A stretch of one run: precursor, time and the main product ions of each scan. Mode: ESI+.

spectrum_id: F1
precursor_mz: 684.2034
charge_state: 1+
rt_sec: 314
Peak	m/z (Th)	relative abundance
1	149.0449	31.76
2	221.0844	31.03
3	223.0642	5.71
4	225.0431	25.44
5	239.0950	15.59
6	266.9985	2.99
7	281.0519	10.13
8	285.0101	20.94
9	299.0618	15.34
10	341.0182	71.09
11	355.0703	51.12
12	359.0290	100.00
13	400.9863	8.78
14	418.9945	4.45
15	429.0893	33.20
16	435.3329	2.47
17	475.0036	4.38
18	660.8488	2.40

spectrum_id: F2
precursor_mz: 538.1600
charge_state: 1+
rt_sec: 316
Peak	m/z (Th)	relative abundance
1	149.0450	100.00
2	150.0438	8.58
3	151.0415	24.50
4	167.0551	16.25
5	223.0674	8.75
6	223.0769	8.65
7	281.0515	49.58
8	282.0519	22.27
9	283.0484	60.45
10	299.0621	84.77
11	300.0628	34.55
12	301.0591	85.55
13	328.9642	10.08
14	344.9754	14.00
15	345.9738	10.24
16	346.9743	41.38
17	361.0260	17.10
18	417.0352	25.71

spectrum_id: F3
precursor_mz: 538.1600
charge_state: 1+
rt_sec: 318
Peak	m/z (Th)	relative abundance
1	281.0187	8.73
2	281.9838	4.49
3	283.0008	10.41
4	504.5165	3.48
5	505.1269	35.79
6	519.7451	2.51
7	521.1039	100.00

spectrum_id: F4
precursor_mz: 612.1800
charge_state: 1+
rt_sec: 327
Peak	m/z (Th)	relative abundance
1	149.0448	27.69
2	221.0840	29.00
3	222.0845	8.68
4	223.0807	10.86
5	239.0953	11.35
6	281.0518	15.55
7	283.0490	9.63
8	285.0099	29.93
9	286.0103	10.88
10	287.0067	29.52
11	299.0614	17.75
12	300.0655	6.50
13	301.0587	14.33
14	355.0701	62.55
15	356.0701	33.54
16	357.0679	100.00
17	402.9825	13.59
18	417.0356	10.48

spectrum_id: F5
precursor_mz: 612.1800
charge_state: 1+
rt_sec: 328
Peak	m/z (Th)	relative abundance
1	221.2088	4.20
2	222.2342	3.42
3	223.0991	4.34
4	281.1349	6.61
5	283.1344	4.18
6	355.0617	65.58
7	356.0518	38.21
8	357.0703	100.00
9	371.1642	3.91
10	372.2112	2.13
11	373.1661	3.70
12	427.3331	3.28
13	558.5909	2.21
14	579.1517	7.55
15	594.6423	8.89
16	595.2662	4.02

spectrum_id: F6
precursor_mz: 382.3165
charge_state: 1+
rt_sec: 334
Peak	m/z (Th)	relative abundance
1	103.0193	100.00
2	175.1190	62.35
3	236.1390	8.35
4	250.0836	23.55
5	251.1393	6.20
6	283.1562	8.22
7	301.2246	8.57
8	304.2869	7.07
9	308.0939	5.69
10	319.1130	22.16
11	322.2799	5.92
12	324.3726	7.37
13	337.2549	66.75
14	346.0951	9.88
15	347.2171	6.24
16	350.3180	9.71
17	364.2542	63.38
18	365.2700	32.35

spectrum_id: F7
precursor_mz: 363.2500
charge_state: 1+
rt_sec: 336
Peak	m/z (Th)	relative abundance
1	99.1209	37.38
2	149.0139	17.60
3	162.9439	5.25
4	233.2013	5.17
5	242.1624	5.45
6	245.0833	3.31
7	247.0449	100.00
8	265.1756	20.53
9	279.1469	4.09
10	290.2209	5.00
11	300.1252	5.33
12	303.0540	4.34
13	318.1414	5.78
14	319.0450	4.46
15	327.2715	12.59
16	331.3102	8.86
17	345.2511	52.73
18	346.2726	18.68

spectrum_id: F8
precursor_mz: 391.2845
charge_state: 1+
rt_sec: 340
Peak	m/z (Th)	relative abundance
1	113.0736	37.01
2	148.9938	100.00
3	166.9909	20.21
4	260.9911	25.02
5	279.1346	98.14
6	328.1765	2.75
7	346.2971	2.16
8	355.2759	2.32
9	373.2675	8.56
10	374.2467	2.48

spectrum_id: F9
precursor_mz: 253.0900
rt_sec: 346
Peak	m/z (Th)	relative abundance
1	85.0796	4.40
2	123.1646	5.98
3	125.1312	5.16
4	137.0465	5.22
5	139.1072	5.02
6	151.1184	11.96
7	165.1049	4.47
8	177.0725	6.37
9	193.0455	8.07
10	195.0779	17.10
11	197.1810	7.24
12	208.0820	5.29
13	211.0893	4.31
14	217.2422	30.98
15	221.1720	4.91
16	225.2071	6.46
17	235.1802	100.00
18	236.1510	17.46

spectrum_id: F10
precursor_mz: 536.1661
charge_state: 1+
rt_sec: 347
Peak	m/z (Th)	relative abundance
1	147.0658	3.71
2	149.0450	55.66
3	167.0555	12.62
4	221.0844	12.35
5	223.0636	9.83
6	225.0432	3.50
7	239.0948	5.88
8	281.0515	76.07
9	299.0621	100.00
10	326.9668	5.48
11	341.0184	9.70
12	344.9768	23.65
13	355.0700	2.36
14	359.0287	16.19
15	415.0372	48.00
16	503.1080	2.61

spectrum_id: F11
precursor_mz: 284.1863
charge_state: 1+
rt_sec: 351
Peak	m/z (Th)	relative abundance
1	166.0704	2.50
2	193.0241	2.52
3	200.1462	2.97
4	202.9612	3.18
5	208.1319	2.78
6	209.1035	2.10
7	214.1515	2.37
8	222.8947	3.83
9	224.1974	3.96
10	225.0983	2.87
11	239.0561	100.00
12	242.0144	2.96
13	248.1231	3.98
14	252.1480	2.98
15	256.1931	2.85
16	266.1553	24.88
17	267.1587	14.78
18	267.9852	2.40

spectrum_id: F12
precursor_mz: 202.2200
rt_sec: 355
Peak	m/z (Th)	relative abundance
1	75.9927	2.06
2	128.0835	3.83
3	129.9723	4.03
4	142.1884	100.00
5	144.1319	2.19
6	156.0880	2.70
7	158.9057	2.42
8	160.0077	26.68
9	160.9897	52.44
10	161.9679	8.33
11	169.1682	2.20
12	170.1684	2.86
13	184.1659	24.66
14	185.1664	60.89
15	186.1428	2.31

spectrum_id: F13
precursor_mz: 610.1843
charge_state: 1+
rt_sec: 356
Peak	m/z (Th)	relative abundance
1	149.0451	15.73
2	167.0558	2.53
3	221.0846	26.76
4	225.0428	2.37
5	239.0950	13.90
6	266.9995	3.70
7	281.0518	14.39
8	285.0102	31.08
9	299.0622	19.04
10	344.9765	4.86
11	355.0705	100.00
12	400.9855	10.82
13	415.0375	8.25
14	418.9960	7.36
15	425.3260	5.19

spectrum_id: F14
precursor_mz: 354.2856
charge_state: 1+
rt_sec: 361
Peak	m/z (Th)	relative abundance
1	103.0488	100.00
2	175.0584	70.02
3	175.8530	2.18
4	291.2561	2.37
5	309.2208	7.45
6	319.2687	3.65
7	336.2687	11.06
8	337.2350	38.11

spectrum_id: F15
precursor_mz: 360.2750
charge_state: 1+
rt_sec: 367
Peak	m/z (Th)	relative abundance
1	85.1089	37.87
2	103.0090	4.58
3	144.1127	3.19
4	144.9788	42.68
5	163.1163	6.58
6	181.1711	22.05
7	199.2223	8.00
8	225.2313	3.10
9	237.1996	3.48
10	281.2141	3.50
11	283.2070	33.45
12	297.1496	24.07
13	300.1893	2.78
14	301.2285	100.00
15	302.3773	3.50
16	315.1751	21.91
17	342.1709	15.73
18	343.2946	12.15

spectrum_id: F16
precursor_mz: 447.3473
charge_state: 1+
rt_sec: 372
Peak	m/z (Th)	relative abundance
1	85.1014	21.78
2	99.1040	23.57
3	141.0276	75.49
4	149.0544	5.09
5	255.8330	3.95
6	289.0714	100.00
7	289.8164	4.24
8	307.1796	46.63
9	311.3011	4.66
10	343.2270	8.61
11	384.1868	14.25
12	389.3121	3.69
13	402.2259	12.20
14	411.2881	6.75
15	429.2640	40.14
16	430.1905	17.08
17	431.0668	91.41
18	438.7344	9.77

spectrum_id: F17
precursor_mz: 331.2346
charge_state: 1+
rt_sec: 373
Peak	m/z (Th)	relative abundance
1	176.9720	2.11
2	185.0817	100.00
3	186.1812	3.07
4	187.0642	11.02
5	199.0750	20.80
6	252.9141	22.01
7	254.9330	9.30
8	256.1043	13.31
9	268.1697	2.44
10	271.1982	8.48
11	299.1762	2.52
12	313.1161	7.78
13	314.0833	3.54

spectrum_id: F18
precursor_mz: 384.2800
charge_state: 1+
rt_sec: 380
Peak	m/z (Th)	relative abundance
1	103.0276	61.66
2	145.0058	11.67
3	157.0022	10.67
4	162.9936	100.00
5	175.1339	39.93
6	177.1879	17.49
7	181.0656	23.84
8	187.1650	18.80
9	205.1551	21.71
10	223.1501	10.40
11	307.1752	32.31
12	321.3745	25.82
13	325.2112	40.73
14	337.2459	46.50
15	339.1515	70.06
16	340.1529	8.31
17	366.2611	35.35
18	367.1375	30.91

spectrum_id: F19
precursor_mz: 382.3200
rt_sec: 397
Peak	m/z (Th)	relative abundance
1	94.9993	4.24
2	103.0756	100.00
3	174.8470	5.26
4	202.0430	4.50
5	219.7615	4.06
6	272.2509	3.99
7	320.2674	5.12
8	320.3658	4.75
9	329.2634	4.93
10	330.2495	18.40
11	347.2802	12.50
12	364.2563	4.14
13	382.3190	31.71

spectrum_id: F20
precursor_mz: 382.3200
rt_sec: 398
Peak	m/z (Th)	relative abundance
1	103.1133	100.00
2	175.1268	53.42
3	301.1940	6.41
4	305.9442	3.16
5	319.2580	8.76
6	322.0220	5.93
7	323.3455	3.16
8	324.2714	3.81
9	326.3845	4.44
10	330.2930	6.77
11	333.9967	3.16
12	337.2186	46.14
13	346.1441	3.35
14	347.2596	19.65
15	348.1797	3.21
16	350.2114	5.98
17	364.1970	46.09
18	365.2588	46.19

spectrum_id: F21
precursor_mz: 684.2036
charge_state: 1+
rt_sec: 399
Peak	m/z (Th)	relative abundance
1	149.0450	34.79
2	167.0561	7.36
3	221.0845	31.49
4	223.0629	6.23
5	225.0431	34.96
6	239.0951	17.04
7	266.9985	2.86
8	281.0515	14.06
9	285.0101	21.58
10	299.0618	16.47
11	341.0184	61.13
12	355.0703	46.88
13	359.0291	100.00
14	400.9850	10.55
15	418.9992	6.68
16	429.0894	20.01
17	459.4144	2.73
18	474.9985	3.59

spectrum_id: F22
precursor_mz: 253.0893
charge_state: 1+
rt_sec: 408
Peak	m/z (Th)	relative abundance
1	123.0798	4.03
2	125.0473	4.28
3	133.1578	6.03
4	135.1551	4.90
5	141.1802	4.10
6	147.0582	3.79
7	155.1234	3.58
8	175.0397	10.63
9	195.0228	25.46
10	197.1734	6.43
11	209.1486	6.56
12	209.9760	4.10
13	211.0509	30.91
14	211.9339	3.57
15	217.2119	13.32
16	221.2322	4.53
17	235.2176	100.00
18	236.1600	7.73

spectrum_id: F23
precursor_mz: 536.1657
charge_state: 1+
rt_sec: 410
Peak	m/z (Th)	relative abundance
1	147.0659	3.16
2	149.0451	55.66
3	167.0556	12.13
4	221.0845	11.90
5	223.0638	9.25
6	225.0433	4.76
7	239.0952	5.86
8	281.0516	75.00
9	299.0623	100.00
10	326.9658	5.80
11	341.0185	9.75
12	344.9770	23.91
13	355.0700	2.43
14	359.0292	14.50
15	415.0374	46.90
16	503.1088	2.09

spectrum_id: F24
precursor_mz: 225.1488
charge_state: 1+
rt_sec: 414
Peak	m/z (Th)	relative abundance
1	111.0846	9.26
2	127.0793	5.42
3	149.1203	4.45
4	151.1099	4.08
5	161.1433	7.08
6	163.0615	2.87
7	165.1766	8.53
8	169.1553	6.22
9	179.2073	16.13
10	181.1233	4.03
11	183.0300	9.46
12	189.1495	33.76
13	189.8642	4.43
14	193.1418	3.02
15	197.1480	11.31
16	207.2328	100.00
17	208.1962	10.49
18	209.0622	6.23

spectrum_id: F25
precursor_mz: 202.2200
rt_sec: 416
Peak	m/z (Th)	relative abundance
1	84.0952	2.84
2	99.1359	3.12
3	129.0437	3.54
4	142.1590	95.90
5	146.8422	2.75
6	154.1654	2.93
7	160.1510	35.13
8	161.0089	79.93
9	161.9688	26.32
10	167.2020	13.73
11	170.1362	6.81
12	179.0818	3.21
13	185.1952	100.00

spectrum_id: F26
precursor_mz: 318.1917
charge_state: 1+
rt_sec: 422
Peak	m/z (Th)	relative abundance
1	113.0097	19.26
2	255.2629	3.32
3	273.2180	6.12
4	276.0624	2.33
5	290.3537	2.11
6	300.2958	10.86
7	301.1573	100.00

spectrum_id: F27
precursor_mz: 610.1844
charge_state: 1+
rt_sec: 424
Peak	m/z (Th)	relative abundance
1	149.0450	19.82
2	167.0554	2.51
3	221.0845	31.49
4	225.0433	2.75
5	239.0951	13.94
6	266.9988	5.68
7	281.0516	15.60
8	285.0100	38.40
9	299.0623	21.78
10	344.9763	6.65
11	355.0703	100.00
12	359.0286	2.26
13	400.9850	13.39
14	415.0373	10.56
15	418.9960	7.95
16	425.3272	5.39

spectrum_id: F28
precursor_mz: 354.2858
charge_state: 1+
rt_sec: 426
Peak	m/z (Th)	relative abundance
1	103.0677	100.00
2	175.0182	75.88
3	266.9973	3.28
4	291.3349	2.27
5	309.1800	7.33
6	318.3405	2.06
7	336.2596	13.82
8	337.2516	36.52

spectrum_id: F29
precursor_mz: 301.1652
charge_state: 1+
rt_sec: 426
Peak	m/z (Th)	relative abundance
1	128.1218	2.40
2	129.0674	3.07
3	173.1341	2.92
4	229.0653	2.73
5	229.7914	2.55
6	233.9008	3.43
7	240.1687	2.98
8	240.2322	100.00
9	255.1752	3.36
10	278.7981	6.36
11	283.0794	7.50
12	283.2053	8.85
13	295.8151	3.76
14	296.8117	8.08

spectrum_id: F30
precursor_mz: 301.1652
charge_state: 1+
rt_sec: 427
Peak	m/z (Th)	relative abundance
1	113.0682	4.84
2	173.0922	6.06
3	175.0870	6.02
4	191.1015	7.62
5	201.2176	7.71
6	231.2358	10.55
7	240.2523	100.00
8	241.1725	10.71
9	243.2823	6.10
10	255.1886	11.65
11	256.2228	24.74
12	256.9009	9.30
13	259.0989	9.42
14	259.9832	39.79
15	260.8890	5.13
16	265.1722	28.05
17	283.1949	61.43
18	284.1194	12.45

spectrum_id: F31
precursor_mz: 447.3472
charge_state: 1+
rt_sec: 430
Peak	m/z (Th)	relative abundance
1	99.1043	9.51
2	141.0521	66.11
3	149.0470	5.76
4	288.3470	8.71
5	289.1905	100.00
6	307.1057	31.57
7	366.2994	3.92
8	384.2989	11.36
9	387.2271	6.41
10	388.1140	2.01
11	389.1205	7.29
12	401.3134	4.65
13	402.3172	11.62
14	405.8890	2.49
15	411.0925	3.46
16	429.3208	17.69
17	430.9858	78.47
18	431.9211	4.09

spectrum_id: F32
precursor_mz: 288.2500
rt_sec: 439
Peak	m/z (Th)	relative abundance
1	106.0865	100.00
2	177.0676	4.20
3	178.0712	12.77
4	227.2008	31.71
5	270.2425	3.96
6	288.2536	52.00

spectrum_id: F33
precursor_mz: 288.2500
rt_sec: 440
Peak	m/z (Th)	relative abundance
1	88.1112	18.31
2	106.0476	100.00
3	178.1465	3.15
4	225.1361	4.31
5	227.1758	31.52
6	228.0079	5.80
7	230.1874	2.22
8	243.2300	7.50
9	246.1304	2.62
10	270.1450	19.48
11	271.1255	16.82

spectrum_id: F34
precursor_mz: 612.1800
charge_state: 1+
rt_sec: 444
Peak	m/z (Th)	relative abundance
1	149.0449	23.77
2	221.0841	23.63
3	223.0811	10.91
4	239.0954	12.07
5	281.0512	12.49
6	283.0490	6.66
7	285.0099	33.15
8	286.0103	11.14
9	287.0069	19.89
10	299.0619	15.05
11	300.0643	6.09
12	301.0581	11.88
13	355.0704	57.13
14	356.0704	35.45
15	357.0679	100.00
16	402.9810	16.59
17	417.0356	5.85
18	420.9904	5.87

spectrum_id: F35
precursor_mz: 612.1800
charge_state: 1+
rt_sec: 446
Peak	m/z (Th)	relative abundance
1	221.0977	4.65
2	223.1404	3.22
3	267.0481	3.19
4	281.1133	8.39
5	283.0837	5.42
6	355.0901	61.77
7	356.1072	47.58
8	357.1035	100.00
9	372.1341	4.80
10	373.1830	8.03
11	491.2270	3.12
12	549.2520	4.14
13	552.3409	3.09
14	556.1952	8.62
15	567.3920	5.65
16	579.2272	11.13
17	594.3517	6.92
18	595.3149	10.21

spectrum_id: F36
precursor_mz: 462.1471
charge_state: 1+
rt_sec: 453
Peak	m/z (Th)	relative abundance
1	381.1344	2.68
2	399.1413	6.48
3	416.2755	2.33
4	417.2105	12.92
5	444.3346	10.09
6	445.1509	100.00
7	445.9725	2.92
8	453.3912	3.92

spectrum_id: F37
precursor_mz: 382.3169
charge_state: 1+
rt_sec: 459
Peak	m/z (Th)	relative abundance
1	103.0756	100.00
2	150.1792	7.06
3	273.9049	5.64
4	312.2400	16.14
5	329.2705	12.42
6	330.2513	64.65
7	347.2778	19.36
8	348.2608	11.79
9	368.3885	6.16
10	382.3182	11.90

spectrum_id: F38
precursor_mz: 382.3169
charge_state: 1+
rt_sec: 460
Peak	m/z (Th)	relative abundance
1	103.0448	100.00
2	175.1437	45.29
3	265.2726	2.73
4	283.2889	3.66
5	301.1612	3.30
6	319.2925	15.70
7	322.0383	4.80
8	329.3303	4.54
9	330.2549	5.98
10	336.3651	9.17
11	337.2470	36.16
12	338.3135	3.59
13	346.3192	3.53
14	347.2450	21.26
15	348.3781	4.19
16	350.2174	3.04
17	364.2773	38.16
18	365.2760	40.99

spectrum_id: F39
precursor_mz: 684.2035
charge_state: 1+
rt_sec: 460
Peak	m/z (Th)	relative abundance
1	149.0449	30.64
2	167.0556	8.27
3	181.8403	2.88
4	221.0845	36.47
5	223.0625	4.67
6	225.0433	28.56
7	239.0950	18.36
8	281.0511	13.20
9	285.0100	24.21
10	299.0614	14.04
11	341.0181	60.16
12	355.0701	66.75
13	359.0288	100.00
14	400.9869	8.29
15	418.9983	6.26
16	429.0890	36.65
17	475.0051	5.32
18	508.2781	2.72

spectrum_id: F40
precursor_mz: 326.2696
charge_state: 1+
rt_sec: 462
Peak	m/z (Th)	relative abundance
1	163.1459	4.01
2	174.9341	7.53
3	179.0361	2.44
4	214.1498	2.43
5	250.0487	2.62
6	250.9080	100.00
7	251.8561	3.34
8	263.2178	4.76
9	266.1256	2.85
10	267.1690	3.91
11	268.0615	3.86
12	280.2126	2.37
13	281.2458	16.27
14	284.2127	9.09
15	284.9550	5.36
16	294.2446	2.46
17	308.1701	33.47
18	309.1086	16.75

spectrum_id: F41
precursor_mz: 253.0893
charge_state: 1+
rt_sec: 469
Peak	m/z (Th)	relative abundance
1	96.9926	3.94
2	127.0847	3.52
3	135.1200	4.46
4	147.1388	3.92
5	175.0143	6.11
6	177.0378	8.26
7	179.1052	6.73
8	189.2075	3.45
9	193.1504	9.72
10	195.0467	24.54
11	197.1479	8.93
12	207.1776	11.58
13	209.1386	5.29
14	210.2165	4.57
15	210.9765	36.25
16	217.2501	26.37
17	235.1912	100.00
18	235.9455	6.54

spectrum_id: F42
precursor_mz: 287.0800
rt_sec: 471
Peak	m/z (Th)	relative abundance
1	177.0305	100.00
2	177.9267	5.62
3	183.1274	3.87
4	185.1055	3.61
5	187.0564	5.53
6	193.0161	9.89
7	199.0430	3.63
8	205.0575	8.48
9	213.2029	3.53
10	227.0526	26.39
11	228.0105	3.86
12	229.1765	7.15
13	231.1562	8.69
14	241.1790	6.70
15	242.1417	3.57
16	245.1851	9.39
17	269.2042	59.86
18	270.2162	16.99

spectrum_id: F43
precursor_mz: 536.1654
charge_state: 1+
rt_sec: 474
Peak	m/z (Th)	relative abundance
1	147.0657	2.25
2	149.0451	57.76
3	167.0556	13.16
4	221.0846	10.96
5	223.0638	9.97
6	225.0437	4.26
7	239.0954	4.98
8	281.0517	74.56
9	299.0623	100.00
10	326.9665	5.53
11	341.0183	10.43
12	344.9768	24.04
13	355.0686	2.06
14	359.0293	16.49
15	415.0372	46.90
16	503.1071	2.45

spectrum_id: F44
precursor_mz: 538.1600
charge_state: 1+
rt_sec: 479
Peak	m/z (Th)	relative abundance
1	149.0449	100.00
2	150.0440	12.44
3	151.0414	29.13
4	167.0552	22.55
5	221.0832	14.27
6	281.0513	65.87
7	282.0517	25.68
8	283.0486	70.31
9	299.0619	83.25
10	300.0630	37.01
11	301.0590	87.16
12	328.9621	13.73
13	331.1302	22.11
14	344.9755	15.03
15	346.9741	37.04
16	361.0247	16.26
17	417.0359	28.20
18	433.1564	21.66

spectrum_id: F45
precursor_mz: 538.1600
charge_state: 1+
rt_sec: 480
Peak	m/z (Th)	relative abundance
1	281.0446	8.91
2	281.9706	4.90
3	283.1229	12.15
4	465.2485	13.38
5	475.3392	2.86
6	480.4100	2.14
7	493.1550	3.44
8	504.3572	3.22
9	505.1362	37.70
10	520.5449	23.74
11	521.2034	100.00

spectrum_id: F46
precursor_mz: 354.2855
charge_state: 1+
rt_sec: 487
Peak	m/z (Th)	relative abundance
1	103.0704	100.00
2	175.0284	69.19
3	267.0612	2.44
4	294.2611	2.56
5	309.2309	5.02
6	336.1453	7.00
7	337.2462	40.19

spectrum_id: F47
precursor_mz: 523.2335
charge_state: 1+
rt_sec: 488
Peak	m/z (Th)	relative abundance
1	195.0617	14.05
2	239.2932	9.30
3	283.3285	9.65
4	340.9192	10.65
5	365.1796	10.21
6	383.1875	9.55
7	406.3833	12.76
8	460.3636	15.97
9	463.2790	13.76
10	465.1997	93.31
11	477.8048	23.60
12	478.4654	14.62
13	481.2047	15.43
14	494.9389	9.69
15	504.5076	40.89
16	505.3708	100.00
17	506.2994	32.91
18	515.0711	9.19

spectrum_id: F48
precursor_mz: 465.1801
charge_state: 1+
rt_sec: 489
Peak	m/z (Th)	relative abundance
1	258.9623	5.91
2	331.1100	3.70
3	377.0777	2.74
4	387.1746	64.36
5	388.0673	2.46
6	409.1025	32.20
7	433.1588	100.00
8	434.1495	3.47
9	447.3571	5.18
10	448.1395	5.01

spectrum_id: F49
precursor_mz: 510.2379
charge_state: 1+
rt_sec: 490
Peak	m/z (Th)	relative abundance
1	331.1308	46.78
2	369.1831	8.66
3	377.0919	19.51
4	387.1936	71.92
5	409.1180	20.04
6	433.1541	100.00
7	447.1672	2.19
8	465.1803	72.51

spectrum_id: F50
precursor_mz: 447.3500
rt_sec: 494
Peak	m/z (Th)	relative abundance
1	141.0089	16.05
2	289.1222	20.98
3	307.1813	8.67
4	391.0916	100.00
5	392.1040	6.08
6	402.3421	2.05
7	429.3401	4.87
8	430.1961	2.13
9	431.1709	21.35

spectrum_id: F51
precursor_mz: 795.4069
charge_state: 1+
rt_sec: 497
Peak	m/z (Th)	relative abundance
1	185.1776	16.38
2	187.1356	13.32
3	274.1049	2.34
4	331.2136	100.00
5	332.3346	5.12
6	403.8069	2.34
7	409.2790	5.04
8	609.2271	22.57
9	610.4816	13.35
10	617.3874	3.00
11	654.7066	4.92
12	663.4996	10.41
13	668.6256	2.50
14	683.9172	3.38
15	735.6355	2.47
16	763.3944	5.32
17	776.9929	2.95
18	777.7964	5.52

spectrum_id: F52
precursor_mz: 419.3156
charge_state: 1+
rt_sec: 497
Peak	m/z (Th)	relative abundance
1	112.0480	2.44
2	114.1419	2.51
3	149.0233	30.13
4	189.0313	66.89
5	238.7980	2.81
6	245.0939	100.00
7	265.2536	3.26
8	301.1547	4.82
9	314.3836	2.85

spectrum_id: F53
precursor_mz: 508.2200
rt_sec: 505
Peak	m/z (Th)	relative abundance
1	121.9694	16.32
2	122.8407	2.36
3	318.2413	2.02
4	374.2415	2.76
5	407.1082	2.17
6	421.3396	20.00
7	427.3091	2.63
8	445.1444	8.13
9	448.3191	3.63
10	463.1261	100.00
11	464.1964	5.11
12	465.1748	8.11
13	476.2833	2.50
14	489.4584	3.52
15	490.2829	13.89
16	491.3643	2.04

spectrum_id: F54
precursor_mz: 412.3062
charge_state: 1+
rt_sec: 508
Peak	m/z (Th)	relative abundance
1	121.0169	5.58
2	145.0312	10.55
3	149.1367	5.94
4	163.0660	5.25
5	191.1555	22.85
6	209.2229	6.88
7	215.1464	13.04
8	227.1209	5.14
9	233.1823	8.97
10	251.2370	13.67
11	335.2385	9.97
12	336.3213	5.37
13	349.2390	11.85
14	353.3109	8.64
15	367.2910	28.47
16	394.2089	22.11
17	395.2026	15.99
18	412.3120	100.00

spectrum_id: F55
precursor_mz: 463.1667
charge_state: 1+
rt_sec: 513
Peak	m/z (Th)	relative abundance
1	147.1169	5.57
2	275.0079	33.06
3	351.0394	33.06
4	407.1021	100.00
5	463.1648	28.52

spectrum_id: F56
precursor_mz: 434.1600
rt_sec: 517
Peak	m/z (Th)	relative abundance
1	279.1214	5.59
2	280.1976	8.45
3	320.9629	13.39
4	322.0714	4.57
5	322.9763	11.38
6	324.0023	4.22
7	324.9366	3.03
8	336.2231	5.12
9	371.2838	7.61
10	377.1975	17.75
11	378.1613	15.43
12	388.1871	18.02
13	389.2141	100.00
14	390.2311	17.05
15	398.2538	3.24
16	416.1384	15.59
17	417.2475	5.98
18	425.9525	2.92

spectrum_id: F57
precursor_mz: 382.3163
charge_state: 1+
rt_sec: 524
Peak	m/z (Th)	relative abundance
1	101.0707	3.80
2	103.0974	100.00
3	175.0671	59.77
4	240.1605	2.93
5	262.1060	2.36
6	272.2551	3.08
7	283.2711	3.78
8	319.1455	11.21
9	322.1732	9.78
10	328.9146	2.52
11	334.0297	2.45
12	337.2624	39.50
13	340.8594	5.26
14	347.1836	3.37
15	350.3210	6.17
16	364.2643	36.13
17	365.3234	12.08
18	373.2411	3.62

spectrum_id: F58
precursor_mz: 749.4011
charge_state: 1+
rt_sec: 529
Peak	m/z (Th)	relative abundance
1	110.0965	3.52
2	116.0709	12.22
3	185.1285	100.00
4	187.1445	8.38
5	199.1446	4.72
6	230.1865	25.12
7	256.2017	2.03
8	285.2289	4.46
9	506.2070	11.35
10	520.2231	12.35
11	603.2964	2.93
12	605.3104	3.64
13	617.3104	2.77
14	749.3999	7.56

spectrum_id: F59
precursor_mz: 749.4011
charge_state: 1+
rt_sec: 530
Peak	m/z (Th)	relative abundance
1	185.1164	29.15
2	230.1658	19.23
3	244.1835	7.00
4	256.2606	5.80
5	285.2680	7.14
6	365.1736	3.76
7	506.2271	11.65
8	520.2325	24.71
9	532.2932	3.50
10	563.2252	27.44
11	564.5775	9.66
12	565.3295	61.47
13	603.3671	80.18
14	605.2894	19.38
15	617.3127	100.00
16	618.1815	6.40
17	674.4014	36.08
18	731.4556	9.88

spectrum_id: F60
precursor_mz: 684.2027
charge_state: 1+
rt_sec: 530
Peak	m/z (Th)	relative abundance
1	149.0451	27.93
2	167.0558	4.47
3	221.0845	34.47
4	223.0634	3.96
5	225.0431	30.66
6	239.0946	18.76
7	281.0516	12.29
8	285.0101	21.77
9	299.0624	17.41
10	341.0183	65.14
11	355.0706	55.08
12	359.0288	100.00
13	400.9860	12.11
14	415.0388	4.24
15	418.9962	8.59
16	429.0889	32.40
17	475.0032	6.73
18	489.0485	2.74

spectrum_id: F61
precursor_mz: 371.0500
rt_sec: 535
Peak	m/z (Th)	relative abundance
1	129.0642	28.83
2	147.0342	29.17
3	194.9927	13.70
4	203.0493	3.06
5	241.1671	40.50
6	259.2053	100.00
7	269.1068	4.19
8	295.0775	7.10
9	307.3087	4.52
10	311.0884	14.49
11	313.1483	2.92
12	326.3748	10.39
13	328.9960	70.21
14	330.0827	3.30
15	352.2781	6.32
16	353.2974	26.93
17	354.3850	5.50
18	355.1588	40.11

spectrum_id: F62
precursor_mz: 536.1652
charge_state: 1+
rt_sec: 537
Peak	m/z (Th)	relative abundance
1	147.0657	3.17
2	149.0450	54.83
3	167.0555	11.18
4	184.0732	4.24
5	221.0844	11.33
6	223.0636	10.25
7	225.0428	3.96
8	239.0953	6.02
9	281.0515	76.46
10	299.0621	100.00
11	326.9660	6.11
12	341.0180	10.05
13	344.9766	24.35
14	355.0695	2.16
15	359.0291	16.04
16	415.0370	44.58

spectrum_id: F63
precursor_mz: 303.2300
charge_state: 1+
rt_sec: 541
Peak	m/z (Th)	relative abundance
1	123.1420	2.59
2	149.1404	2.39
3	167.1122	4.69
4	175.2017	3.76
5	183.1385	4.08
6	201.1200	12.38
7	207.2264	4.27
8	215.1130	3.24
9	233.1709	4.14
10	241.1334	3.18
11	243.2474	8.04
12	245.1770	2.93
13	247.1549	2.51
14	257.2679	16.10
15	261.9922	4.70
16	267.1888	30.83
17	285.1959	100.00
18	286.0702	8.12

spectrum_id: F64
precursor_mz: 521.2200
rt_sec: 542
Peak	m/z (Th)	relative abundance
1	170.0635	7.56
2	184.1170	13.31
3	335.3589	12.23
4	443.4421	7.40
5	445.0285	7.64
6	457.3473	9.86
7	458.3168	14.18
8	461.2213	17.69
9	463.3745	9.69
10	475.1994	7.10
11	476.1935	20.51
12	477.0607	15.91
13	502.3700	49.73
14	503.3440	100.00
15	504.3661	20.65
16	505.3106	8.72
17	506.3475	7.09
18	512.3121	10.35

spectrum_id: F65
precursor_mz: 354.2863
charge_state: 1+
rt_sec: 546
Peak	m/z (Th)	relative abundance
1	103.0233	100.00
2	174.9988	74.17
3	309.1704	3.49
4	336.2449	9.77
5	337.1991	34.89

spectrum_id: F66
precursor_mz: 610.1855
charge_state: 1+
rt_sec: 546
Peak	m/z (Th)	relative abundance
1	149.0450	15.94
2	167.0558	3.71
3	221.0845	28.71
4	225.0425	2.02
5	239.0951	13.83
6	266.9992	4.75
7	281.0515	15.10
8	285.0100	31.84
9	299.0621	18.46
10	344.9771	5.65
11	355.0703	100.00
12	400.9850	10.58
13	415.0370	9.10
14	418.9962	7.28
15	425.3261	5.01
16	481.1745	2.71
17	489.0557	2.04

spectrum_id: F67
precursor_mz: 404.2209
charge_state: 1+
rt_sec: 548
Peak	m/z (Th)	relative abundance
1	123.0257	8.00
2	137.0634	9.65
3	157.0540	9.89
4	177.1337	8.49
5	191.0562	9.57
6	195.1193	8.94
7	265.1957	8.46
8	274.2351	9.70
9	307.1016	9.38
10	323.1658	14.04
11	325.2239	10.17
12	341.1273	100.00
13	344.2323	17.79
14	345.3291	10.46
15	359.1530	61.47
16	368.4513	13.26
17	386.2058	41.19
18	387.1688	27.56

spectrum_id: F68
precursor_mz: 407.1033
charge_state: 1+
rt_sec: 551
Peak	m/z (Th)	relative abundance
1	154.9506	8.74
2	169.1585	7.18
3	194.0991	6.90
4	247.1599	8.04
5	253.2221	16.56
6	275.1181	12.65
7	321.1552	6.82
8	329.2449	7.24
9	344.2801	21.50
10	347.2304	15.05
11	349.0819	10.63
12	351.1033	90.19
13	361.2537	23.54
14	363.1948	14.69
15	364.8368	11.36
16	372.3527	14.64
17	389.3841	100.00
18	390.2879	14.44

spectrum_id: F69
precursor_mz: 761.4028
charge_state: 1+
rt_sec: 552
Peak	m/z (Th)	relative abundance
1	199.1242	5.74
2	201.0937	21.61
3	228.2453	3.19
4	242.1436	10.81
5	281.0208	2.57
6	281.9839	3.35
7	297.1575	7.17
8	506.2187	5.27
9	520.3476	4.26
10	532.3737	4.37
11	576.5653	13.18
12	615.4128	8.34
13	617.3163	40.31
14	619.3566	100.00
15	620.3408	3.84
16	686.3706	4.13
17	729.5540	3.38
18	743.1854	4.24

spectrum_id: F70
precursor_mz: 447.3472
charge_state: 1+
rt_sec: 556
Peak	m/z (Th)	relative abundance
1	85.0950	13.90
2	99.1131	13.94
3	141.0625	54.83
4	149.0135	4.28
5	273.2562	7.45
6	289.1559	60.30
7	297.2521	4.68
8	307.2521	20.79
9	353.2616	64.45
10	354.3351	7.02
11	384.0252	3.38
12	391.1821	100.00
13	392.2126	14.40
14	401.3115	4.22
15	402.2921	6.38
16	429.2831	14.86
17	430.2442	13.06
18	431.1358	56.74

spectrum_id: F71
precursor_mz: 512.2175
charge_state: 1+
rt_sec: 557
Peak	m/z (Th)	relative abundance
1	258.2224	2.07
2	327.2661	2.35
3	407.5015	3.11
4	413.2712	3.30
5	431.2864	5.76
6	440.7906	2.25
7	449.2988	21.03
8	452.0126	5.99
9	453.0190	2.29
10	454.4071	2.60
11	466.5222	2.61
12	467.4289	23.47
13	469.5562	3.00
14	480.3706	2.10
15	494.2956	17.32
16	495.3771	100.00

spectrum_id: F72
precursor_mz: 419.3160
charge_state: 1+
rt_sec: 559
Peak	m/z (Th)	relative abundance
1	127.0866	72.41
2	148.9832	12.43
3	155.0493	3.66
4	167.0564	3.85
5	265.2971	14.15
6	273.1313	3.71
7	275.1698	100.00
8	293.1439	38.65
9	338.3824	4.00
10	356.3315	8.42
11	374.4483	11.91
12	377.4248	8.92
13	383.3729	9.46
14	384.0311	5.32
15	399.8838	3.86
16	401.2230	31.79
17	402.1662	14.16
18	419.3132	9.92

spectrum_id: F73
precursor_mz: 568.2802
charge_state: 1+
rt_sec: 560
Peak	m/z (Th)	relative abundance
1	225.0557	17.52
2	247.0795	18.38
3	261.9509	24.41
4	341.1516	18.77
5	347.1664	23.93
6	463.1662	24.29
7	481.2644	62.79
8	487.5574	42.63
9	495.1823	100.00
10	505.4545	91.16
11	508.0816	20.14
12	510.4051	51.90
13	513.6508	18.92
14	523.3919	96.24
15	532.4364	48.75
16	549.7429	35.03
17	550.3489	98.63
18	551.2952	40.94

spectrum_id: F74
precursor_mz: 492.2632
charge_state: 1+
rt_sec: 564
Peak	m/z (Th)	relative abundance
1	353.1877	13.93
2	391.1436	10.15
3	447.2062	100.00

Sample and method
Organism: Mus musculus
Acquired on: LTQ Orbitrap Velos
Material: lung
Time: 4 days
Method: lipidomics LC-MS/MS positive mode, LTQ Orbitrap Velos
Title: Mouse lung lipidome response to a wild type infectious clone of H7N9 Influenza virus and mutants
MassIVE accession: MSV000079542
